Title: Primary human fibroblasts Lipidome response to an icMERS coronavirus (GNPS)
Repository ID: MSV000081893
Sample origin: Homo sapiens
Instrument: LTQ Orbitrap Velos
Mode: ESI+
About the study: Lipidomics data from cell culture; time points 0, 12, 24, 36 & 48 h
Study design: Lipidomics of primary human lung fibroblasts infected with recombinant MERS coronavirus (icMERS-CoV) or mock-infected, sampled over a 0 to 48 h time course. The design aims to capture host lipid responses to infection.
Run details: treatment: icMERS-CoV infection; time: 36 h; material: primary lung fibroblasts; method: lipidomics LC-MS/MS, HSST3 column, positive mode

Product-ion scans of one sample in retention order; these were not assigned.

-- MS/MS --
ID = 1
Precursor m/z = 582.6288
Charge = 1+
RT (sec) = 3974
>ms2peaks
564.7070 100
565.6124 69
563.8691 55
300.3638 34
301.3470 24
273.3093 16
547.6279 15
526.5766 15
329.4020 14
298.3514 14
282.2414 12
272.3150 12
522.6203 12
527.5978 12
524.5035 12
452.6526 9
523.6351 8

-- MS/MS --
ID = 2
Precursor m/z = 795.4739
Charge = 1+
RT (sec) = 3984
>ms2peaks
421.4551 100
403.4524 44
777.8960 40
778.6892 29
739.7964 23
615.7090 19
654.6576 16
340.0043 15
614.7535 14
264.2174 14
776.9601 13
736.7164 8
738.8350 6
184.0646 6
632.8258 6
265.3344 6
735.9348 6
633.8504 5
670.8492 4
616.7446 4
711.7245 3
737.9736 3
669.7209 3
749.8857 2
653.6780 2
617.8465 2

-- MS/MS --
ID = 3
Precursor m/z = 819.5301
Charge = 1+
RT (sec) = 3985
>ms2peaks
463.5076 100
445.4918 52
183.9801 40
801.9803 29
802.6548 16
800.9579 16
321.9185 15
185.0475 8
634.7663 7
760.0742 3
464.2497 2
633.8899 2
678.7697 2
783.9950 2
760.8973 2

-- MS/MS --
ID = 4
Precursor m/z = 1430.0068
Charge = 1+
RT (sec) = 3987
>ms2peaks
1412.5609 100
1411.6052 89
1398.9431 50
851.2358 49
1395.4218 46
827.7634 41
1370.3358 40
980.7921 39
1372.8398 38
579.7089 37
800.6295 37
851.9542 35
1342.4028 35
857.8265 35
762.3647 34
795.7292 33
1045.9302 33
1372.0217 31
1393.7520 30
855.5044 30
853.7627 29
822.1342 29
792.7915 28
758.6306 28
1181.0564 28
839.7740 27
1365.7496 27
1284.2788 27
1258.6880 27
1282.0422 25
1024.1150 25
1394.4038 24
970.0719 24
1012.2368 23
898.8964 23
1403.1647 23

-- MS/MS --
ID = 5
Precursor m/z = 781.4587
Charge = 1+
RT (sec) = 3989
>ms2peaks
407.4483 100
764.3000 48
389.4791 35
340.0297 15
762.9418 10
725.7734 8
721.6632 6
722.8120 5
392.3278 3
393.4736 3
746.8661 3
656.7914 3
640.7648 3
723.8546 2
388.7599 2
390.3772 2
639.8130 2

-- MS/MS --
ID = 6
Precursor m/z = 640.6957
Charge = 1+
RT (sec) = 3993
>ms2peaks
622.7663 100
605.7187 21
604.7247 11
623.6990 9
621.7176 4
523.6736 3
370.3608 3
143.1029 3
596.7811 3
352.4377 3
568.6212 3
500.4740 2
369.3907 2
246.1913 2

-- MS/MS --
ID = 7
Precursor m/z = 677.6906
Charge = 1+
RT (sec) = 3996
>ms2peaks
659.8115 100
660.8591 27
658.8325 18
621.7515 14
617.8231 13
546.7824 10
641.8259 9
619.8301 7
603.8152 6
618.8204 6
642.8127 5
631.9158 5
645.9295 5
620.7290 4
649.9819 4
366.4264 3
643.9161 3
633.9232 3
410.4803 3
629.7103 3
449.6864 3
522.7515 3
616.8444 3
645.0864 3
632.9545 3
341.4232 3
605.7577 3
589.7090 2
601.5051 2
354.4256 2
364.3883 2
257.2092 2
630.8213 2
477.6584 2
590.7632 2
635.5081 2

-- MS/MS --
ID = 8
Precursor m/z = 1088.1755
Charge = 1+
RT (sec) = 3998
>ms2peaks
538.5900 100
550.5905 91
564.6068 44
524.5742 31
184.0722 9
624.4994 9
459.3346 6
95.0853 6
300.3252 5
106.8907 5
487.3600 5
335.7037 4
547.1049 4
520.5685 4
567.8354 3
109.1006 3
858.5517 3
419.0096 3
542.5222 3
366.0352 3
282.3157 3
342.6598 3

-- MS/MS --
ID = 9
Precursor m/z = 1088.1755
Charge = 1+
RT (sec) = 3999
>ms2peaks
550.7384 100
538.7128 79
524.7579 69
1088.1595 50
564.7434 44
1070.1050 40
1071.0706 20
624.6565 14
623.6354 10
1028.0822 10
1056.1354 9
464.5390 9
1058.0072 6
1029.9683 5
1052.1443 5
525.7186 5
461.4884 5
651.7107 5
487.4709 4
1025.0392 4
551.7065 4
465.5433 4
652.7491 4
625.5219 4
604.7252 4
459.4684 4
1032.4507 4
1058.9691 4
485.5242 3
1014.0709 3
900.0944 3
791.5697 3
1053.0922 3
526.7002 3
1026.2540 3
849.9360 3

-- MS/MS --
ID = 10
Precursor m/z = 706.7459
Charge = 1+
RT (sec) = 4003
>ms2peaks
688.8359 100
689.7488 49
184.0449 47
648.7644 21
688.1100 20
565.6608 12
580.5128 9
646.7059 9
670.8049 7
671.8365 7
650.8016 5
579.5483 5
674.7087 4
672.8413 4
660.9784 4
590.7279 3
566.6957 3
643.8521 3
647.7568 3
630.7579 3
606.7001 3
690.8242 3
366.4109 2
581.6929 2
564.6976 2
381.3862 2
645.6730 2
632.7410 2
664.1558 2
409.5024 2
338.3060 2

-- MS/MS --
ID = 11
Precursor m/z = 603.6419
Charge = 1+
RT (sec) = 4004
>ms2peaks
585.7228 100
265.2810 35
545.7243 19
586.7073 13
584.7941 13
561.6780 12
529.6316 11
321.3014 11
519.6240 9
247.2464 7
543.6520 7
567.6545 7
435.5280 7
351.2545 6
393.4695 6
547.6381 6
309.3301 6
165.1366 6
421.5006 4
319.3492 4
323.3486 4
151.0735 4
267.2745 4
137.0796 4
505.7721 3
263.2476 3
337.3436 3
365.3672 3
533.7557 3
527.6899 3
149.1117 3
491.5552 3
557.6674 3
571.6346 3
546.6146 3
320.3131 2

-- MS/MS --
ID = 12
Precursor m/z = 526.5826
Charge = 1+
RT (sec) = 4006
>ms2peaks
507.8240 100
508.7216 7

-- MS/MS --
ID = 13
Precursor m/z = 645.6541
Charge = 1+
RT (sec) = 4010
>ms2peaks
627.7969 100
561.6975 12
477.5821 12
463.5271 11
519.7242 10
505.5994 9
449.5450 9
609.8669 9
393.4810 9
407.4590 9
533.6089 9
587.7324 8
547.6818 8
627.0059 8
589.7429 7
379.4240 7
575.7708 7
351.3501 6
337.4124 6
543.7538 5
323.3622 5
501.7293 4
599.8683 4
529.7781 4
309.3486 4
585.7237 3
295.3138 3
389.4549 3
628.7199 3
267.2825 3
603.8880 3
557.7720 3
487.5927 3
601.6650 2
165.1529 2
569.7765 2

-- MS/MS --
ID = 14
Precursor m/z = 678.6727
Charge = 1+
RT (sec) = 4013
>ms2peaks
662.8799 100
661.8186 48
660.8843 21
548.7161 20
644.8560 8
623.5944 6
619.6924 4

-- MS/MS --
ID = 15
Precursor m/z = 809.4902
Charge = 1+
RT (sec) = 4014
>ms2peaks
436.4922 100
340.0578 74
792.6910 59
418.5119 54
792.0801 50
751.7130 23
750.7357 23
793.6041 19
184.1341 13
753.7477 11
791.0546 10
437.1392 7
341.0757 7
333.3997 7
416.5114 6
291.3383 6
305.3600 5
452.6643 5
627.7347 4
277.3394 4
263.2999 4
249.3117 3
433.8413 3
625.6591 3
754.7872 3
749.7816 3
752.7496 3
195.2220 3
223.2395 3
209.2418 3
790.3521 3
235.2725 2
419.1854 2
181.1861 2
711.8218 2

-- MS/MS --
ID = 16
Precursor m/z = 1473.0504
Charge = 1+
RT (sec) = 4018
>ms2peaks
897.7546 100
898.7274 99
899.7588 59
1455.4855 59
871.9207 55
879.7952 53
874.6897 43
853.5670 42
862.7677 42
872.7460 39
850.7069 36
870.8861 34
873.6827 33
876.7078 32
877.6561 30
1439.4175 29
880.6779 28
878.5768 28
1413.3167 27
895.7845 26
881.8245 25
1441.2511 24
1399.7483 22
601.6845 21
900.5891 21
854.7867 20
641.7018 19
1108.1658 19
1241.2446 18
1385.5281 17
1351.3225 16
1454.5514 16
1219.1573 16
1452.3608 16
836.4175 15
1079.1703 15

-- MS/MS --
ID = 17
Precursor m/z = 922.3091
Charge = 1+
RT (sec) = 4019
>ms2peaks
184.0729 100
221.0837 40
225.0424 39
149.0446 31
239.0942 28
299.0613 20
281.0506 11
295.1026 11
524.5738 10
167.0552 10
226.0427 9
222.0844 8
185.0766 8
223.0802 8
300.0618 7
227.0373 7
240.0947 7
301.0584 6
241.0907 5
355.0685 4
150.0437 4
297.1000 4
296.1030 3
283.0489 3
282.0514 3
151.0414 3
207.0316 3
124.9997 3
369.1210 3
356.0708 2
313.1145 2

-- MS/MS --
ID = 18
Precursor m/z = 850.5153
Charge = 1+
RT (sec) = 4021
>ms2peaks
832.9597 100
791.7745 60
184.0488 48
832.0013 38
794.9591 37
790.7360 33
833.9789 26
763.4427 19
794.2726 18
807.6969 16
792.9869 12
576.7363 10
709.9083 10
819.0370 10
665.2236 10
648.1398 9
752.8365 8
549.6217 8
667.8236 8
719.8807 8
490.7300 8
735.9490 7
594.7242 6
815.7781 6
684.7782 6
837.7510 6
578.9446 5
709.0730 5
593.8401 5
814.8336 5
682.8219 5
648.8645 5
618.7903 5
440.8614 5
706.7467 4
577.7600 4

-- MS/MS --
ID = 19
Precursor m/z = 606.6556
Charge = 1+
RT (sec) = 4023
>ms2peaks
588.7604 100
548.6977 38
587.9691 20
578.6844 20
556.7776 16
589.6923 15
338.4140 13
574.7325 11

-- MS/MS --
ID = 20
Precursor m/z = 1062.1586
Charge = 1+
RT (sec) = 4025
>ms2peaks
538.5909 100
524.5755 98
539.5945 13
525.5793 12
296.3308 3
268.2998 2

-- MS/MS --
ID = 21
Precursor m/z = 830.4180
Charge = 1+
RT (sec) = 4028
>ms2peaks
184.0729 100
689.6431 11
185.0764 10
124.9994 2

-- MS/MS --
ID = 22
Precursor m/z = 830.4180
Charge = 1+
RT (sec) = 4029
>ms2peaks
689.8047 100
184.0956 36
811.9443 27
812.9673 21
771.7856 5
770.8456 3
769.9713 3
185.1532 3
798.0865 2
794.0404 2
773.9335 2
772.9637 2

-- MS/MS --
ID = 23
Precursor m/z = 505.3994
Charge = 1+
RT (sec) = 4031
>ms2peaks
487.5841 100
486.9334 16
281.2083 11
488.5947 10
496.9407 9
447.4297 9
469.5009 8
473.5436 7
283.0848 6
263.3258 6
429.3587 6
433.4347 6
111.1429 5
379.4613 5
445.5316 4
235.2809 4
431.4565 4
416.9007 4
253.3035 4
151.1654 4
463.7231 4
449.4756 4
459.5170 4
169.1713 4
255.2757 3
236.2614 3
419.4454 3
265.3263 3
179.2053 3
137.1294 3
221.2720 3
309.2859 3
264.3232 3
357.2728 3
282.2306 3
341.0248 3

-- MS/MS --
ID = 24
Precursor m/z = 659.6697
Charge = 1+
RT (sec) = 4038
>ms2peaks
641.7923 100
623.7546 12
640.9711 11
351.3926 10
407.4215 10
601.6334 9
323.3535 9
449.4970 9
365.4139 9
379.4381 9
435.5288 8
603.7468 8
519.6065 8
393.4382 8
491.5971 8
337.4074 8
309.3160 8
477.5767 8
463.5458 8
421.4629 8
281.2303 7
295.2465 7
589.7185 7
575.7318 7
613.7804 7
267.2687 7
505.6069 6
547.6557 6
239.1702 6
561.6844 5
533.6487 5
642.6934 5
585.7091 5
253.2247 5
225.1739 5
571.7277 4

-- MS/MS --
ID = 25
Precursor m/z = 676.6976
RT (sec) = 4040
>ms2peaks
658.8515 100
659.7977 67
644.8091 13
641.7592 11
618.7672 9
640.7776 8
657.8955 7
648.8696 7
620.8216 6
364.4408 5
616.7252 5
643.8260 4
604.8140 4
630.7657 4
352.4337 4
602.8054 3
634.8260 3
393.4514 3
603.8082 3
623.8478 3
616.0576 2
619.8009 2

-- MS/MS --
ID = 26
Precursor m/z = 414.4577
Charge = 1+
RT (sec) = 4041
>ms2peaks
359.1159 100
396.4809 15
395.6513 12
359.9453 11
301.3642 9
381.6753 5
353.7210 3
360.6661 2
370.4304 2
384.3121 2

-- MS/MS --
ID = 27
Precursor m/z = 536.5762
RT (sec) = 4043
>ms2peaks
536.5746 100
535.6021 24
535.5241 1
536.4037 1
536.7798 1
536.3660 1
536.7062 1
536.4399 1
536.3284 1
536.7397 1
536.2914 1
536.8161 1
536.8541 1
536.2533 1
536.8920 1
536.2156 1

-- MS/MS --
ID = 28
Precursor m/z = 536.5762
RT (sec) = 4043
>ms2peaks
519.2658 100
503.2117 39
281.1077 23
518.4017 22

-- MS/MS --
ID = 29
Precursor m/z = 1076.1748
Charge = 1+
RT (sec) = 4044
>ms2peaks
524.5753 100
552.6066 100
553.6099 68
538.5908 63
525.5790 61
539.5941 39
296.3305 7
551.5940 3
268.2992 2
297.3336 2

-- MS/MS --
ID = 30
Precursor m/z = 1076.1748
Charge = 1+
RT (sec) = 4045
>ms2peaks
552.7400 100
524.7179 89
538.7278 48
525.6602 6
553.5298 4
551.7797 4
539.4071 3
550.7771 2
526.6902 2

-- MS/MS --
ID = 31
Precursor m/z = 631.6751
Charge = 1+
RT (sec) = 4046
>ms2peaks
613.6809 100
599.7399 29
614.7241 9
573.7146 7
595.7418 6
519.5540 5
151.0775 4
571.6224 4
379.3873 4
547.7569 4
543.6452 3
193.1853 3
575.6434 3
518.7087 3
557.6382 3
585.7911 3
572.8630 3
365.3736 3
477.6550 3
421.5179 3
487.5712 2
555.5912 2
337.3659 2
589.7000 2
587.6520 2

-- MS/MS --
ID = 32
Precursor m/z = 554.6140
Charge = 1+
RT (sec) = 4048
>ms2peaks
554.6062 100
535.9525 54
297.5497 15
296.5666 13

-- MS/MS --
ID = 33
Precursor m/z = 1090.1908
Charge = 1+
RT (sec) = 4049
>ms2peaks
552.6074 100
538.5917 97
553.6107 83
539.5950 82
296.3311 8
282.3157 3
297.3344 3

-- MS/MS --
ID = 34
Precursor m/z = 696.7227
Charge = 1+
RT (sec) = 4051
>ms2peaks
678.8508 100
565.7598 26
454.5543 22
679.8425 15
564.7220 15
677.8951 13
551.8404 10
368.4548 9
638.7578 7
662.8808 6
650.9293 6
661.8975 6
636.8016 5
311.3618 5
643.8145 5
660.7994 5
340.4035 5
550.7095 4
608.8666 4
482.5492 4
622.8374 4
640.7170 4
631.8525 3
594.8079 3
633.8268 3
620.8789 3
639.7653 3
583.7730 3
578.8013 3
613.9551 3
579.7993 3
496.6520 2
635.9920 2
552.6629 2
538.7582 2
510.7186 2

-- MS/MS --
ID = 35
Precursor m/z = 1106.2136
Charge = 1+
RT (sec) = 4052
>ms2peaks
553.6097 100
552.6064 50
554.6131 49
296.3305 4
297.3334 3

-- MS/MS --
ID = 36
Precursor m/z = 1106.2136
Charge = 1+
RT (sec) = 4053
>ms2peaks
553.7575 100
552.8879 55
554.6617 49

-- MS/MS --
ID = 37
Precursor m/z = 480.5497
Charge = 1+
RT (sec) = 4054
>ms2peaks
480.5497 100
462.5036 1

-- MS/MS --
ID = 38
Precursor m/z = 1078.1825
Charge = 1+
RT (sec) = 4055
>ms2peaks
553.7542 100
525.7332 90
552.8019 55
524.7756 53
554.7028 46
526.6860 36
527.5458 2

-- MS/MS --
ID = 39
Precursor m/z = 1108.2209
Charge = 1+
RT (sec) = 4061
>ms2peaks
554.6132 100
553.6100 65
555.6164 64
552.6067 16
556.6194 15
297.3339 3
296.3305 3
298.3363 2

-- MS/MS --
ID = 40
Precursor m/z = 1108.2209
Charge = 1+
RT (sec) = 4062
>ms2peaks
554.7605 100
555.7294 71
553.7982 65
552.8283 17
556.7317 17
